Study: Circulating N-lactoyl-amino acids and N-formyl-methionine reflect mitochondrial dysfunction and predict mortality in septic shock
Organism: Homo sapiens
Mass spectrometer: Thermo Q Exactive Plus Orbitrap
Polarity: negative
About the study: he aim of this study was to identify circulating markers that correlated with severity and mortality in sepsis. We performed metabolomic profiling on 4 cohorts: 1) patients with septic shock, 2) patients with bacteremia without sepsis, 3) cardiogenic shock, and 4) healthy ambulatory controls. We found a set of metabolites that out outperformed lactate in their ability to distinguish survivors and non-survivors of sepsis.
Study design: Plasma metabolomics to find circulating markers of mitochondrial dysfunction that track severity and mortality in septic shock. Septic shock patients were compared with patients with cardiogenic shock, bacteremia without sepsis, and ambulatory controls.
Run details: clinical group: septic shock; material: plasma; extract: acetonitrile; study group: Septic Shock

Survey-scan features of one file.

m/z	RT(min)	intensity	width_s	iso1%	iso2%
225.113	4.41	1.4e5	7	-	-
252.065	4.41	1.3e5	6	-	-
265.056	4.41	6.8e4	5	-	-
527.286	4.41	6.5e4	11	-	-
242.972	4.41	6.4e4	7	-	-
125.036	4.41	5.3e4	12	-	-
298.933	4.41	5.2e4	6	-	-
178.991	4.41	4.9e4	5	-	-
115.921	4.41	4.8e4	5	-	-
233.026	4.43	2.8e5	6	-	-
174.077	4.43	2.7e5	6	-	-
130.093	4.43	1.7e5	8	-	-
156.067	4.43	1.2e5	7	-	-
235.023	4.43	1.0e5	6	-	-
194.906	4.43	7.9e4	13	-	-
267.124	4.43	7.9e4	7	-	-
325.077	4.43	6.7e4	5	-	-
208.935	4.43	6.7e4	7	-	-
430.099	4.43	6.7e4	6	-	-
197.049	4.43	6.0e4	6	-	-
632.051	4.43	5.9e4	8	-	-
158.021	4.43	5.6e4	8	-	-
155.108	4.43	5.0e4	6	-	-
92.928	4.45	5.4e5	11	-	-
94.925	4.45	3.7e5	11	-	-
261.055	4.45	2.7e5	6	-	-
212.024	4.45	2.6e5	6	-	-
172.062	4.45	2.5e5	7	-	-
309.086	4.45	2.5e5	6	-	-
259.130	4.45	1.8e5	5	-	-
257.140	4.45	1.6e5	7	-	-
195.064	4.45	1.6e5	6	-	-
162.023	4.45	1.5e5	7	-	-
249.113	4.45	7.9e4	6	-	-
201.027	4.45	7.4e4	17	-	-
311.083	4.45	6.8e4	5	-	-
96.922	4.45	5.9e4	10	-	-
490.129	4.45	5.8e4	8	-	-
150.887	4.45	5.8e4	8	-	-
157.037	4.45	5.3e4	10	-	-
152.884	4.45	5.2e4	6	-	-
150.056	4.45	5.1e4	37	-	-
200.043	4.45	4.8e4	7	-	-
181.037	4.47	5.1e5	10	-	-
194.046	4.47	3.4e5	14	-	-
218.020	4.47	2.1e5	6	-	-
219.078	4.47	2.1e5	10	-	-
336.061	4.47	1.4e5	7	-	-
300.084	4.47	1.4e5	7	-	-
146.082	4.47	1.1e5	7	-	-
105.019	4.47	9.6e4	7	-	-
155.057	4.47	9.4e4	6	-	-
234.019	4.47	9.3e4	7	-	-
220.029	4.47	8.0e4	8	-	-
74.962	4.47	6.2e4	11	-	-
288.090	4.47	6.1e4	8	-	-
462.126	4.47	5.7e4	5	-	-
338.059	4.47	4.8e4	8	-	-
260.078	4.49	3.7e5	7	-	-
116.973	4.49	2.0e5	11	-	-
381.152	4.49	1.3e5	6	-	-
177.058	4.49	1.1e5	7	-	-
175.061	4.49	1.0e5	6	-	-
320.116	4.49	9.9e4	5	-	-
302.055	4.49	6.4e4	11	-	-
276.091	4.49	5.1e4	12	-	-
242.066	4.49	4.8e4	5	-	-
293.105	4.51	7.6e5	5	-	-
102.056	4.51	5.7e5	6	-	-
310.119	4.51	5.0e5	5	-	-
211.082	4.51	4.9e5	7	-	-
309.100	4.51	4.7e5	8	-	-
252.089	4.51	4.5e5	6	-	-
282.005	4.51	3.8e5	6	-	-
100.077	4.51	3.1e5	6	-	-
249.079	4.51	3.0e5	7	-	-
359.056	4.51	2.7e5	6	-	-
339.110	4.51	2.4e5	7	-	-
243.099	4.51	2.3e5	7	-	-
255.035	4.51	2.1e5	8	-	-
126.056	4.51	2.1e5	7	-	-
292.109	4.51	2.0e5	5	-	-
562.159	4.51	2.0e5	4	-	-
380.137	4.51	1.9e5	6	-	-
233.057	4.51	1.7e5	7	-	-
137.036	4.51	1.6e5	7	-	-
180.044	4.51	1.4e5	5	-	-
308.104	4.51	1.3e5	6	-	-
262.019	4.51	1.2e5	7	-	-
268.997	4.51	1.1e5	5	-	-
251.093	4.51	1.1e5	6	-	-
484.107	4.51	1.1e5	7	-	-
196.038	4.51	1.0e5	5	-	-
220.083	4.51	9.2e4	14	-	-
250.987	4.51	8.5e4	6	-	-
304.044	4.51	7.5e4	8	-	-
254.039	4.51	7.4e4	6	-	-
248.083	4.51	7.1e4	8	-	-
379.141	4.51	6.3e4	5	-	-
424.087	4.51	6.3e4	5	-	-
